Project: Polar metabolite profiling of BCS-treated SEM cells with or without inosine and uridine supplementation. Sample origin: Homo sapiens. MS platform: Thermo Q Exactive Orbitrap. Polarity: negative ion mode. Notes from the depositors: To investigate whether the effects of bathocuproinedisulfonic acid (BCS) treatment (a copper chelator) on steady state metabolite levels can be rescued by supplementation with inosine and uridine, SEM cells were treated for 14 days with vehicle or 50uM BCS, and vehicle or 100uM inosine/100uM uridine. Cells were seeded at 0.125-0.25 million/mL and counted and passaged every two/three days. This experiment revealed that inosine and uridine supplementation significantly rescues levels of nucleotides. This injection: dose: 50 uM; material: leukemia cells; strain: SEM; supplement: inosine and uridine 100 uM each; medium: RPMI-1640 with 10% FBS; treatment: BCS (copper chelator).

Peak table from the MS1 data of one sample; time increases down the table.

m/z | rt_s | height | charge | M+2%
423.078 | 537 | 4.5e5 | - | -
205.036 | 537 | 4.4e5 | - | -
319.048 | 537 | 3.6e5 | - | -
494.082 | 537 | 3.4e5 | - | -
295.885 | 537 | 3.0e5 | - | -
405.048 | 537 | 2.5e5 | - | -
395.083 | 537 | 2.4e5 | - | -
572.001 | 537 | 1.7e5 | - | -
389.034 | 538 | 4.8e5 | - | -
425.085 | 538 | 3.5e5 | - | -
175.046 | 538 | 3.2e5 | - | -
136.042 | 538 | 2.8e5 | - | -
407.044 | 538 | 2.7e5 | - | -
221.031 | 538 | 2.2e5 | - | -
297.883 | 538 | 1.7e5 | - | -
350.975 | 538 | 1.5e5 | - | -
142.016 | 538 | 1.3e5 | - | -
278.999 | 539 | 4.9e5 | - | -
311.062 | 539 | 3.8e5 | - | -
339.959 | 539 | 2.8e5 | - | -
362.993 | 539 | 2.3e5 | - | -
451.089 | 539 | 1.6e5 | - | -
567.031 | 539 | 1.5e5 | - | -
495.079 | 540 | 1.3e6 | 1 | -
267.072 | 540 | 1.3e6 | - | -
174.966 | 540 | 1.1e6 | - | -
249.062 | 540 | 9.5e5 | - | -
175.043 | 540 | 8.1e5 | - | -
88.004 | 540 | 3.2e5 | - | -
215.978 | 540 | 2.7e5 | - | -
437.020 | 540 | 2.3e5 | - | -
493.064 | 540 | 2.1e5 | - | -
251.041 | 540 | 1.8e5 | - | -
431.063 | 540 | 1.5e5 | - | -
291.036 | 540 | 1.4e5 | - | -
82.030 | 540 | 1.4e5 | - | -
353.072 | 540 | 1.1e5 | - | -
152.986 | 540 | 9.3e4 | - | -
409.008 | 541 | 2.9e5 | - | -
159.031 | 541 | 2.5e5 | - | -
